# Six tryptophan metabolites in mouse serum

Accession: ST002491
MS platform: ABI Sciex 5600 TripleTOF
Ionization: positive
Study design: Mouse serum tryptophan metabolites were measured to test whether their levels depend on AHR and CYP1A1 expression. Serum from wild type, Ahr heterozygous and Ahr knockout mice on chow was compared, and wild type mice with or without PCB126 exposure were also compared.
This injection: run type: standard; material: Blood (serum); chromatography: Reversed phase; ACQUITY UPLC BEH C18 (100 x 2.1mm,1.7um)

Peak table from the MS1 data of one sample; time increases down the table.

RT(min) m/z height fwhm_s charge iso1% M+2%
0.16 287.145 9.1e1 24 - - -
0.16 436.342 7.7e1 19 - - -
0.20 183.963 1.7e2 7 - - -
0.20 376.835 1.5e2 12 - - -
0.20 175.976 5.8e1 17 - - -
0.28 69.015 7.5e1 10 - - -
0.32 279.094 2.0e2 17 - - -
0.32 140.993 1.3e2 57 - - -
0.32 226.953 7.1e1 24 - - -
0.32 361.235 7.0e1 31 - - -
0.32 301.079 4.6e1 26 - - -
0.32 54.497 4.4e1 14 - - -
0.36 141.934 2.8e2 19 - - -
0.36 358.200 2.2e2 17 - - -
0.36 215.087 1.8e2 17 - - -
0.36 209.943 1.8e2 10 - - -
0.36 122.964 1.7e2 29 - - -
0.36 183.930 1.5e2 12 - - -
0.36 255.837 1.1e2 21 - - -
0.36 256.080 1.1e2 57 - - -
0.36 303.850 1.0e2 19 - - -
0.36 820.870 1.0e2 12 - - -
0.36 284.837 9.8e1 24 - - -
0.36 241.067 9.1e1 17 - - -
0.36 82.996 7.4e1 17 - - -
0.36 82.014 7.4e1 14 - - -
0.36 130.159 7.3e1 31 - - -
0.40 547.345 6.0e1 24 - - -
0.44 295.854 9.8e1 48 - - -
0.44 185.925 7.1e1 24 - - -
0.48 199.928 8.1e1 31 - - -
0.52 459.257 1.3e2 31 - - -
0.52 505.336 1.1e2 33 - - -
0.52 385.222 7.9e1 14 - - -
0.52 299.863 7.3e1 19 - - -
0.56 286.835 1.5e2 17 - - -
0.56 304.892 1.5e2 26 - - -
0.56 336.131 9.8e1 38 - - -
0.56 179.105 9.4e1 50 - - -
0.56 517.301 9.1e1 14 - - -
0.56 214.114 7.2e1 14 - - -
0.56 165.089 6.6e1 31 - - -
0.56 338.222 6.2e1 14 - - -
0.60 467.322 2.2e2 17 - - -
0.60 223.064 2.0e2 12 - - -
0.60 373.101 1.9e2 12 - - -
0.60 360.207 1.9e2 14 - - -
0.60 437.274 1.7e2 14 - - -
0.60 369.197 1.7e2 17 - - -
0.60 272.879 1.7e2 45 - - -
0.60 463.812 1.4e2 19 - - -
0.60 338.846 1.2e2 26 - - -
0.60 186.983 1.2e2 31 - - -
0.60 371.317 1.1e2 40 - - -
0.60 519.143 1.0e2 12 - - -
0.60 163.939 1.0e2 14 - - -
0.60 67.021 9.7e1 48 - - -
0.60 200.097 9.5e1 24 - - -
0.60 169.047 9.4e1 50 - - -
0.60 265.862 9.1e1 19 - - -
0.60 64.006 8.0e1 24 - - -
0.60 205.087 8.0e1 33 - - -
0.60 308.205 7.8e1 21 - - -
0.60 525.364 7.7e1 21 - - -
0.60 185.988 7.6e1 17 - - -
0.60 484.354 7.4e1 19 - - -
0.60 255.083 5.3e1 21 - - -
0.64 193.122 6.6e1 17 - - -
0.64 541.396 5.2e1 17 - - -
0.64 253.911 4.8e1 33 - - -
0.75 245.099 8.9e1 40 - - -
0.75 345.186 7.4e1 17 - - -
0.75 157.046 6.2e1 19 - - -
0.75 125.966 5.5e1 36 - - -
0.79 384.311 2.3e2 14 - - -
0.79 291.860 2.1e2 14 - - -
0.79 313.143 1.8e2 10 - - -
0.79 276.893 1.5e2 17 - - -
0.79 290.889 1.4e2 31 - - -
0.79 150.930 1.0e2 57 - - -
0.83 136.923 1.9e2 26 - - -
0.83 429.244 1.6e2 17 - - -
0.83 398.761 1.6e2 19 - - -
0.83 177.089 1.2e2 19 - - -
0.83 414.269 1.2e2 55 - - -
0.83 288.921 1.1e2 12 - - -
0.83 82.014 9.3e1 17 - - -
0.83 229.103 9.2e1 33 - - -
0.83 286.133 8.2e1 38 - - -
0.87 125.986 1.5e3 10 - - -
0.87 61.007 9.4e2 10 - - -
0.87 56.965 9.2e2 10 - - -
0.87 219.898 7.3e2 12 - - -
0.87 230.890 7.1e2 12 - - -
0.87 161.012 5.5e2 14 - - -
0.87 237.865 4.8e2 10 - - -
0.87 247.894 4.6e2 14 - - -
0.87 220.867 3.8e2 7 - - -
0.87 201.887 3.7e2 12 - - -
0.87 54.497 2.4e2 7 - - -
